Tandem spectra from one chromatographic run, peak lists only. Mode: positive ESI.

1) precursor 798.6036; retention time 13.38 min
strong (>30%): 149.0243 167.0347 391.2856
medium (5-30%): 113.1326 150.0272 261.1490 279.1600 280.1630 392.2878
weak (<5%): 168.0375

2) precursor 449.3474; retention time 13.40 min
strong (>30%): 210.1116
medium (5-30%): 111.0752 142.1296 183.2065 190.1704 192.1012 228.1281 322.1437 409.3961 430.3650

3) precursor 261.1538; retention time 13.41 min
strong (>30%): 237.9088
medium (5-30%): 149.0224 158.9649 167.0325 169.0786 177.0834 203.0972 227.0217 238.9115 247.9019

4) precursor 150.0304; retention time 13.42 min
strong (>30%): 150.0273
medium (5-30%): 121.0294 121.0467 131.0816
weak (<5%): 93.0328 98.0365 107.0498 116.1046 121.9316 122.0984

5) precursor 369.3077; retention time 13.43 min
strong (>30%): 127.0390
medium (5-30%): 99.0438 128.0428 145.0494
weak (<5%): 113.1333 129.0500 257.1737

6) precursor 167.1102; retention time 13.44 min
strong (>30%): 79.0539 81.0707 93.0693 107.0478 121.1004 149.0244 149.0952 167.1069
medium (5-30%): 111.0433 131.0842

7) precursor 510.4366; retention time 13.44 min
strong (>30%): 508.5437
medium (5-30%): 187.1505 228.1279 325.1365 457.5300 491.4174 492.4261 493.4435 508.1972 508.4279

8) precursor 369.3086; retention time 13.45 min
strong (>30%): 127.0393
medium (5-30%): 99.0436 128.0426 145.0498
weak (<5%): 257.1749

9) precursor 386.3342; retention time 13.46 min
strong (>30%): 127.0395 145.0503
medium (5-30%): 99.0439 128.0419 257.1747 369.2995
weak (<5%): 113.1328 146.0541 239.1637 370.3027

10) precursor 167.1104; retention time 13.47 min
strong (>30%): 93.0705 107.0484 121.1012 149.0963
medium (5-30%): 79.0539 81.0693 97.0642 111.0445 125.0606 131.0855

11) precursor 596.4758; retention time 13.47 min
strong (>30%): 177.1094 189.0871 236.1310 251.1251 271.2268 279.1734 327.2096 354.1731 582.4421 594.4113

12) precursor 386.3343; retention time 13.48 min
strong (>30%): 127.0391 145.0500
medium (5-30%): 99.0435 128.0428 257.1748 369.3003
weak (<5%): 113.1321 146.0539 239.1634 258.1795

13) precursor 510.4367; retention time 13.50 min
strong (>30%): 508.5424
medium (5-30%): 103.0747 228.1281
weak (<5%): 73.0514 99.0777 133.0864 299.2893 323.0575 424.3792 508.3371

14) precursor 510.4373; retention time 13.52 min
strong (>30%): 508.5448
medium (5-30%): 210.1154 426.3251 492.4307
weak (<5%): 113.1336 283.1775 297.1826 322.2393 478.9369 491.4185

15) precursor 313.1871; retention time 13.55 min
strong (>30%): 123.0815 171.0813 207.1175 211.1152 225.1261 267.1750 295.1702 296.1733
medium (5-30%): 197.1300 285.1836

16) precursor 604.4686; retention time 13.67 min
strong (>30%): 267.1750 295.1687 313.1802
medium (5-30%): 175.0752 225.1279 231.1017 237.1273 277.1586 285.1842 296.1728

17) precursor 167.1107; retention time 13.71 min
strong (>30%): 79.0540 93.0690 107.0491 111.0424 121.1005 131.0854 149.0956
medium (5-30%): 83.0492 97.0628 125.0603

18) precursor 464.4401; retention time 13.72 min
strong (>30%): 195.1236 447.4050 448.4101
medium (5-30%): 89.0595 133.0855 177.1116
weak (<5%): 196.1283 253.2914 341.3369 449.4115

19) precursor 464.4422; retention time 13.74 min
strong (>30%): 195.1231 447.4027 448.4058
medium (5-30%): 89.0600 133.0859 177.1131 449.4115
weak (<5%): 151.0969 196.1256 341.3411

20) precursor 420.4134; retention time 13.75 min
strong (>30%): 151.0969 403.3775
medium (5-30%): 89.0594 133.0861 152.1019 404.3800
weak (<5%): 107.0690 127.1495 341.3448 405.3851

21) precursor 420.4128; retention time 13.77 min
strong (>30%): 89.0597 151.0965 403.3778
medium (5-30%): 133.0858 152.0980 404.3812
weak (<5%): 85.1015 107.0715 253.2873 341.3430

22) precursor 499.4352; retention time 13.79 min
strong (>30%): 202.1614 203.1854 209.1929 215.1800 231.2136 269.2162 407.3621 423.3607 425.3780 441.3821

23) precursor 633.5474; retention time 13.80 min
strong (>30%): 409.3823
medium (5-30%): 109.1010 121.1011 137.1312 149.1332 167.1073 191.1794 219.2126 259.2423 410.3853

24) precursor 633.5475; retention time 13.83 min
strong (>30%): 409.3831
medium (5-30%): 109.1005 137.1325 163.1494 167.1069 191.1797 219.2123 259.2420 335.1999 410.3837

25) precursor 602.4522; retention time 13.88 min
strong (>30%): 313.1798
medium (5-30%): 267.1749 295.1694 314.1823
weak (<5%): 163.1147 191.1065 225.1297 239.1820 285.1818 296.1698

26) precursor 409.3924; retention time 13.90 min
strong (>30%): 95.0851 109.1010 123.1168 137.1324 149.1328 163.1483 191.1802 205.1958 219.2120
medium (5-30%): 203.1799

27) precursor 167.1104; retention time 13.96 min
strong (>30%): 79.0540 93.0694 107.0490 111.0435 121.1008 149.0957 167.1075
medium (5-30%): 81.0688 97.0642 131.0853

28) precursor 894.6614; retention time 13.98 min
strong (>30%): 732.5881 733.5906 734.5910
medium (5-30%): 714.5797 735.5871
weak (<5%): 280.2628 715.5820 716.5768 732.6899

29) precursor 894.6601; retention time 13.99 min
strong (>30%): 732.5884 733.5919 734.5883
medium (5-30%): 714.5772 735.5915
weak (<5%): 715.5785 716.5742

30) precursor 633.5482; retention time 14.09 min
strong (>30%): 409.3833
medium (5-30%): 95.0856 121.1013 137.1330 167.1075 191.1811 205.1928 219.2122 259.2430 410.3847

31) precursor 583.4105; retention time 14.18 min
strong (>30%): 295.1687 313.1800
medium (5-30%): 207.1189 225.1292 235.2059 251.1431 267.1749 277.1579 296.1728 314.1846

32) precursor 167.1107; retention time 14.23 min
strong (>30%): 81.0703 93.0701 107.0489 121.1007 149.0969 167.1085
medium (5-30%): 79.0543 97.0647 111.0426 131.0840

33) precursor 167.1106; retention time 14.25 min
strong (>30%): 79.0536 81.0697 93.0692 107.0480 111.0442 121.1011 149.0952
medium (5-30%): 83.0494 107.0838 131.0853

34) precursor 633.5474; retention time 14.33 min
strong (>30%): 409.3830
medium (5-30%): 95.0854 109.1011 121.1009 137.1319 167.1071 191.1807 219.2126 259.2451 410.3849

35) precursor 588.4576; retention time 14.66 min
strong (>30%): 213.0763
medium (5-30%): 193.0501 211.0613 214.0801 269.1388 285.1334 287.1463 325.2023 399.2728 455.3381

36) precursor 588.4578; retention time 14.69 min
strong (>30%): 213.0767
medium (5-30%): 211.0612 214.0797 267.1223 269.1393 287.1510 325.2023 399.2736 455.3369
weak (<5%): 193.0491

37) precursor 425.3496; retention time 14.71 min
strong (>30%): 165.0916
medium (5-30%): 163.1501 166.0937 191.1801 205.1233
weak (<5%): 109.1018 123.1154 149.1329 179.1083 205.1953

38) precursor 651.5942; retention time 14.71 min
strong (>30%): 409.3824
medium (5-30%): 95.0840 135.1152 137.1333 179.1813 203.1817 219.2125 229.1920 259.2404 410.3833

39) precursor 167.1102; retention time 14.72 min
strong (>30%): 79.0537 93.0699 107.0496 111.0435 121.1008 131.0859 149.0956
medium (5-30%): 81.0699 93.0328 108.0532

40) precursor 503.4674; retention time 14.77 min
strong (>30%): 407.3703 424.3689 425.3770 426.3834
medium (5-30%): 191.1796 205.1942 217.1955 408.3702 467.3913 489.4211

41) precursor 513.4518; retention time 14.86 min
strong (>30%): 325.2430 511.3339
medium (5-30%): 165.0982 175.1457 217.1786 251.1688 269.1755 277.1555 327.2557 437.3616

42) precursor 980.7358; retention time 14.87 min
strong (>30%): 800.6483 801.6538 802.6503
medium (5-30%): 261.2196 782.6417 783.6376 784.6356 803.6481
weak (<5%): 279.2325 962.7087

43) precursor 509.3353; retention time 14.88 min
strong (>30%): 507.3250
medium (5-30%): 490.4156
weak (<5%): 489.3202 491.4115

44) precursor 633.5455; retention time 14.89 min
strong (>30%): 409.3827
medium (5-30%): 95.0881 109.1006 137.1349 167.1066 191.1793 205.1951 219.2110 259.2483 410.3870

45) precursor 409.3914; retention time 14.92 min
strong (>30%): 95.0848 109.1010 123.1173 137.1326 149.1324 163.1481 191.1796 205.1951 217.1958 219.2112

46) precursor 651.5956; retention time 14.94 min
strong (>30%): 409.3826
medium (5-30%): 109.1021 137.1318 163.1472 191.1771 203.1817 217.1929 259.2405 271.2402 410.3845

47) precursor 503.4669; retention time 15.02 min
strong (>30%): 169.0504 243.1239
medium (5-30%): 187.0615 191.1436 205.1964 244.1248 355.2475 427.3941 485.3803 489.4161

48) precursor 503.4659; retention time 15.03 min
strong (>30%): 169.0500 187.0599 243.1228 427.3933
medium (5-30%): 205.1967 244.1290 299.1896 355.2442 485.3797 489.4123

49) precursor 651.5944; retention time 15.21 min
strong (>30%): 409.3852 591.4377
medium (5-30%): 109.1030 205.2008 259.2467 409.4623 410.3870 592.4338
weak (<5%): 137.1336 191.1793

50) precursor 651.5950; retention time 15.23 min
strong (>30%): 409.3817
medium (5-30%): 137.1326 203.1842 259.2413 271.2419 410.3899 591.4366 592.4435
weak (<5%): 151.1515 217.1997

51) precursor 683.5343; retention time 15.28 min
strong (>30%): 308.1505
medium (5-30%): 309.1544 326.1603 364.2116 365.2142 382.2213 383.2271 494.3489 495.3547
weak (<5%): 88.0755

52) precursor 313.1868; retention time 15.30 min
strong (>30%): 123.0805 163.1118 207.1161 225.1273 249.1653 267.1744 295.1707 296.1732
medium (5-30%): 211.1136 285.1863

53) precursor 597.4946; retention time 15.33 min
strong (>30%): 264.1236 282.1350 338.1969
medium (5-30%): 192.1393 262.1074 265.1264 280.1184 283.1369 336.1834 339.2009

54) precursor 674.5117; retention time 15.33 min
strong (>30%): 88.0753
medium (5-30%): 313.1800 615.5163 616.5116 657.6027 658.6041
weak (<5%): 83.0208 89.0790 102.0881 674.5026

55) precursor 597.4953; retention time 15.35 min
strong (>30%): 264.1241 282.1349 338.1971
medium (5-30%): 192.1392 262.1091 265.1268 336.1795 339.1996
weak (<5%): 283.1360 394.2575

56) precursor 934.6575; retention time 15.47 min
strong (>30%): 527.2996 637.3004 693.3647 749.4229 750.4285
medium (5-30%): 259.1697 471.2381 528.3048 694.3646 805.4847

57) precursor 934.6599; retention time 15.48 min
strong (>30%): 527.3000 637.3005 693.3633 749.4252 750.4283 805.4863
medium (5-30%): 259.1686 471.2376 694.3651 731.4127

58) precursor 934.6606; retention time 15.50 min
strong (>30%): 527.3008 637.2999 693.3638 749.4254 750.4292 805.4880
medium (5-30%): 471.2380 581.2368 694.3669 731.4152

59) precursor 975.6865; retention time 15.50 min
strong (>30%): 796.6551 814.6597 815.6606
medium (5-30%): 205.1228 278.2491 436.2091 615.3568 637.2934 749.4400 816.6600

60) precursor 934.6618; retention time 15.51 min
strong (>30%): 527.3017 637.3013 693.3636 749.4271 750.4292
medium (5-30%): 471.2389 581.2385 694.3665 731.4155 805.4879

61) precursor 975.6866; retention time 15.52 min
strong (>30%): 205.1207 814.6585 815.6617
medium (5-30%): 121.1023 219.1770 279.2289 749.4152 796.6574 797.6457 816.6823

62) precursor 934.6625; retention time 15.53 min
strong (>30%): 527.3010 693.3640 749.4263 750.4288
medium (5-30%): 471.2380 581.2383 637.3011 694.3674 731.4146 805.4872

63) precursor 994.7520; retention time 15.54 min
strong (>30%): 814.6666 815.6694 816.6675
medium (5-30%): 261.2222 278.2485 796.6548 797.6563 798.6505 798.6580 817.6661

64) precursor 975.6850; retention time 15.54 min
strong (>30%): 814.6667
medium (5-30%): 796.6595 797.6617 815.6721 816.6594
weak (<5%): 205.1249 278.2453 527.2941 693.3624 719.3615

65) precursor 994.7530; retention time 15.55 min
strong (>30%): 814.6659 815.6693 816.6661
medium (5-30%): 261.2213 796.6528 797.6583 798.6567 817.6671
weak (<5%): 278.2494 976.7211

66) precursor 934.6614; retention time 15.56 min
strong (>30%): 527.3013 637.3007 693.3630 749.4252 750.4272
medium (5-30%): 471.2379 528.3033 581.2375 694.3646 805.4877

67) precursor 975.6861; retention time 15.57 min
strong (>30%): 814.6650 815.6712
medium (5-30%): 261.2203 796.6708 797.6641 816.6692
weak (<5%): 381.1539 798.6597 814.7833 817.6508

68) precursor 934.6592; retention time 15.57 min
strong (>30%): 527.3002 637.2996 693.3646 749.4249 750.4268
medium (5-30%): 471.2372 581.2391 694.3679 731.4109 805.4875

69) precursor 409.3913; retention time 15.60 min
strong (>30%): 95.0852 109.1007 123.1163 137.1328 149.1324 163.1476 191.1789 203.1803 205.1954 219.2105

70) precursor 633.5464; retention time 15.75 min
strong (>30%): 409.3855
medium (5-30%): 121.0991 137.1302 149.1366 167.1059 189.1646 191.1790 217.1912 219.2103 601.4864

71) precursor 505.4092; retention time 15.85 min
strong (>30%): 245.1165 409.3824 427.3927 489.4146 490.4190
medium (5-30%): 217.1238 329.2463 428.3990 469.4047 487.3749

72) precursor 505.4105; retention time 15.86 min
strong (>30%): 489.4141 490.4151
medium (5-30%): 199.1121 245.1189 329.2470 375.2495 409.3823 427.3914 487.3766 488.3865

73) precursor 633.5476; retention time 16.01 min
strong (>30%): 409.3823
medium (5-30%): 109.0989 123.1167 137.1332 163.1466 167.1060 191.1812 217.1982 219.2127 410.3831

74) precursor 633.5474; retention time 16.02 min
strong (>30%): 409.3844
medium (5-30%): 109.1012 123.1165 149.1334 191.1810 205.1946 217.1971 219.2117 259.2445 410.3851

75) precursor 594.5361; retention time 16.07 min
strong (>30%): 409.3823 410.3880
medium (5-30%): 109.1007 137.1327 151.1113 169.1234 177.1642 191.1808 259.2430 271.2440

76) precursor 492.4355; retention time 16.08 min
strong (>30%): 475.3998 476.4020
medium (5-30%): 457.3915 477.4025 490.3192
weak (<5%): 171.0155 223.1148 458.3888 474.4140 475.2942

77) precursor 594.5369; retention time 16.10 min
strong (>30%): 409.3825 410.3861
medium (5-30%): 95.0852 123.1166 137.1321 151.1128 169.1235 191.1795 259.2418 271.2431

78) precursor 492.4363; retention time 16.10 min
strong (>30%): 475.3996 476.4034
medium (5-30%): 457.3889 477.3969 490.3205
weak (<5%): 171.0141 239.1172 458.3916 474.4140 475.2965

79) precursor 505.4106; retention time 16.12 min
strong (>30%): 191.1438 489.4142 490.4185
medium (5-30%): 107.0483 143.0866 189.0925 192.1473 263.1266 301.2172 375.2518

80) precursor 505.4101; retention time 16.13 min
strong (>30%): 191.1421 489.4152 490.4178
medium (5-30%): 143.0846 189.0906 263.1283 301.2168 471.4045 487.3800 491.4190

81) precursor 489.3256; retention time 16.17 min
strong (>30%): 123.1195 137.1327 459.3056 475.4019
medium (5-30%): 109.0998 121.0999 149.1348 427.3978

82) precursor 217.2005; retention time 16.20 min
strong (>30%): 95.0885 107.0829 109.1009 119.0870 121.1037 123.1152 147.1146 161.1325
medium (5-30%): 133.1001 175.1456

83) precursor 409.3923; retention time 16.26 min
strong (>30%): 109.1009 149.1326 163.1482 191.1799 205.1953 219.2110
medium (5-30%): 95.0849 123.1166 137.1325 217.1956

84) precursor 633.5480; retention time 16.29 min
strong (>30%): 409.3820
medium (5-30%): 137.1333 149.1314 167.1064 191.1795 205.1941 217.1949 219.2133 271.2432 410.3864

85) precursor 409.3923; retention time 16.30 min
strong (>30%): 95.0849 109.1009 149.1327 163.1482 191.1800 205.1955 219.2110
medium (5-30%): 123.1167 137.1322 217.1952

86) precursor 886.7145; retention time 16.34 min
strong (>30%): 706.6329 707.6349
medium (5-30%): 688.6227 689.6274 708.6392 868.6857 869.6899

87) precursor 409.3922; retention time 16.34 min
strong (>30%): 109.1009 137.1322 149.1326 163.1484 191.1802 205.1958 219.2110
medium (5-30%): 123.1166 135.1167 217.1960

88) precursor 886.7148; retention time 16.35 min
strong (>30%): 706.6331 707.6356
medium (5-30%): 688.6214 689.6266 708.6388 868.6851 869.6850

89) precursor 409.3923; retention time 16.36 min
strong (>30%): 109.1009 149.1326 163.1487 191.1804 205.1959 219.2117
medium (5-30%): 95.0850 123.1166 137.1326 217.1958

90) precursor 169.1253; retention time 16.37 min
strong (>30%): 81.0698 109.1002 133.0986 151.1113
medium (5-30%): 85.0632 93.0673 107.0855 110.1036 153.0778 169.1214

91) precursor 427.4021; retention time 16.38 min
strong (>30%): 191.1791 409.3832 410.3846
medium (5-30%): 149.1315 163.1498 189.1639 203.1817 215.1796 425.3819 425.4117

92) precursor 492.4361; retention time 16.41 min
strong (>30%): 475.4005 476.4024
medium (5-30%): 457.3849 477.3974 490.3214
weak (<5%): 223.1185 239.1130 458.3809 474.4192 490.4128

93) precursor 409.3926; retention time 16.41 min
strong (>30%): 109.1008 137.1322 149.1325 163.1484 191.1803 205.1962 219.2118
medium (5-30%): 95.0851 123.1168 217.1959

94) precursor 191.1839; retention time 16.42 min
strong (>30%): 191.1814
medium (5-30%): 113.0956 121.1034 135.1148 135.1304 140.9953 149.1281
weak (<5%): 95.1016 122.0677 175.7844

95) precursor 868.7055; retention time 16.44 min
strong (>30%): 706.6328 707.6350
medium (5-30%): 688.6212 689.6273 708.6399
weak (<5%): 313.0918 706.7425

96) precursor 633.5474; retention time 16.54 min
strong (>30%): 409.3810
medium (5-30%): 121.1007 149.1339 163.1468 167.1036 191.1789 205.1945 217.1931 241.0734 410.3834

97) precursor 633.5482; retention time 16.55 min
strong (>30%): 191.1794 409.3817
medium (5-30%): 149.1320 167.1082 205.1944 217.1952 241.0748 242.0730 297.1340 410.3862

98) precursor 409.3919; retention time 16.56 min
strong (>30%): 109.1008 137.1325 149.1326 163.1487 191.1803 205.1959 219.2115
medium (5-30%): 123.1168 135.1169 217.1960

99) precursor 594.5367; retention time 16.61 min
strong (>30%): 409.3830 410.3871
medium (5-30%): 95.0850 109.1004 137.1324 151.1120 169.1227 191.1800 259.2419 271.2432

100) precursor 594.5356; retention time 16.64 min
strong (>30%): 409.3828 410.3860
medium (5-30%): 95.0849 109.1003 137.1329 151.1119 169.1229 191.1787 259.2419 271.2431

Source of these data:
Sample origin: Euphorbia horrida
Instrument: Maxis II q-TOF
Preparation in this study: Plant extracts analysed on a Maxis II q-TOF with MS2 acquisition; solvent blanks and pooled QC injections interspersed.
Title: Various plant parts
Tags: Euphorbia, LC-MS
MassIVE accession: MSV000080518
